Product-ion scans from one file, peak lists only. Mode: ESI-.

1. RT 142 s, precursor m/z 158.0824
main peaks:
116.0718, 158.0824

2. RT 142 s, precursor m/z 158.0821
main peaks:
116.0717, 158.0822

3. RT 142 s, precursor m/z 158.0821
main peaks:
116.0716, 158.0822

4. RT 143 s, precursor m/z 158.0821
main peaks:
116.0718, 158.0822

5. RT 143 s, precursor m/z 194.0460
main peaks:
150.0564

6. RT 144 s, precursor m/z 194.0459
main peaks:
108.0456

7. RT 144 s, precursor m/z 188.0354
main peaks:
144.0457
other peaks:
188.0355

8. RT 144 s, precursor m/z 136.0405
main peaks:
136.0405
other peaks:
94.0300

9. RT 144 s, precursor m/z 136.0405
main peaks:
136.0406
other peaks:
94.0299

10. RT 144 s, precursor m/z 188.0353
main peaks:
144.0456
other peaks:
188.0355

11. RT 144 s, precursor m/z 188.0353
main peaks:
144.0455
other peaks:
188.0352

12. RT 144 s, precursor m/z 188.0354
main peaks:
144.0455
other peaks:
188.0351

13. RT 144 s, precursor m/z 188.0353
main peaks:
144.0456
other peaks:
188.0354

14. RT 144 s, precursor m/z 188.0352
main peaks:
144.0455
other peaks:
188.0352

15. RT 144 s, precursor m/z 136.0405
main peaks:
136.0406

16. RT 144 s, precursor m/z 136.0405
main peaks:
94.0300, 136.0406

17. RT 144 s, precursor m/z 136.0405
main peaks:
94.0299, 136.0406

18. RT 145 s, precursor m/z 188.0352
main peaks:
144.0455
other peaks:
188.0352

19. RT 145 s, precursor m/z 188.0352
main peaks:
144.0455
other peaks:
188.0352

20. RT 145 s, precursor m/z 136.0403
main peaks:
94.0299, 136.0405

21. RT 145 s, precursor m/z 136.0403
main peaks:
94.0298, 136.0404

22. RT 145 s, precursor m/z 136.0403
main peaks:
136.0403
other peaks:
94.0298

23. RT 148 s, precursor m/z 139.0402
main peaks:
139.0401

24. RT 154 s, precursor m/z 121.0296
main peaks:
121.0296

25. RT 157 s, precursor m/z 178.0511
main peaks:
134.0613, 178.0512

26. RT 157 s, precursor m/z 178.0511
main peaks:
134.0614, 178.0511

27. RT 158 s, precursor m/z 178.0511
main peaks:
134.0613

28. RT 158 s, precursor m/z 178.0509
main peaks:
178.0509

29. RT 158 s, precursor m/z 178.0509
main peaks:
134.0612, 178.0509

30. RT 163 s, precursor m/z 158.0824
main peaks:
114.0644, 158.0826

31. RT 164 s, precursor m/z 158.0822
main peaks:
114.0641, 158.0822

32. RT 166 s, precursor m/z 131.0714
main peaks:
85.0658, 131.0715

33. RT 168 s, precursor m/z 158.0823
main peaks:
114.0926, 158.0826

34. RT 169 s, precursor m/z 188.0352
main peaks:
116.0505

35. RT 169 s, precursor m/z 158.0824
main peaks:
114.0925, 158.0824

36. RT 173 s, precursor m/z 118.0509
main peaks:
118.0509

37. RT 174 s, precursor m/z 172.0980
main peaks:
130.0875, 172.0981

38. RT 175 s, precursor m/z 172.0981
main peaks:
130.0875, 172.0980

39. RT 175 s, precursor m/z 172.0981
main peaks:
130.0876, 172.0982

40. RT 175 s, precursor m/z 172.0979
main peaks:
172.0977

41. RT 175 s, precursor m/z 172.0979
main peaks:
130.0871, 172.0975

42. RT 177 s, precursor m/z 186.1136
main peaks:
125.0972, 186.1136

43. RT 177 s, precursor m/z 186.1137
main peaks:
125.0974, 186.1137

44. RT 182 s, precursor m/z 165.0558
main peaks:
165.0559

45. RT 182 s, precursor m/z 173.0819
main peaks:
111.0816, 173.0822

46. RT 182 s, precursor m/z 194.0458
main peaks:
92.0506, 194.0456

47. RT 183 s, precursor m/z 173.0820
main peaks:
111.0817, 173.0821

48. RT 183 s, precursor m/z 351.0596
main peaks:
92.0505, 120.0455, 136.0404, 164.0354

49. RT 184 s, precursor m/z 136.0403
main peaks:
92.0505, 136.0403

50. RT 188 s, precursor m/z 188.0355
main peaks:
144.0458, 188.0356

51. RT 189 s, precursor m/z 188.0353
main peaks:
144.0455, 188.0353

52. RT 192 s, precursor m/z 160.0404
main peaks:
116.0506, 160.0404

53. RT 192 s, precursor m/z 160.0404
main peaks:
116.0506, 160.0404

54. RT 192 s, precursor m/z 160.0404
main peaks:
160.0405

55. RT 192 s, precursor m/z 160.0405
main peaks:
116.0506
other peaks:
160.0402

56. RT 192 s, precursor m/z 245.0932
main peaks:
203.0827, 245.0936

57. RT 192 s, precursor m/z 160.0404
main peaks:
116.0506, 160.0403

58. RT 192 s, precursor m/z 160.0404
main peaks:
116.0507, 160.0403

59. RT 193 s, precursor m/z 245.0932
main peaks:
203.0828, 245.0938

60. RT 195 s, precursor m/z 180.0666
main peaks:
178.0510, 180.0667

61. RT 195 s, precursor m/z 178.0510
main peaks:
178.0510

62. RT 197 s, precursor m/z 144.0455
main peaks:
144.0455

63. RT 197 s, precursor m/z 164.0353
main peaks:
120.0456, 164.0354
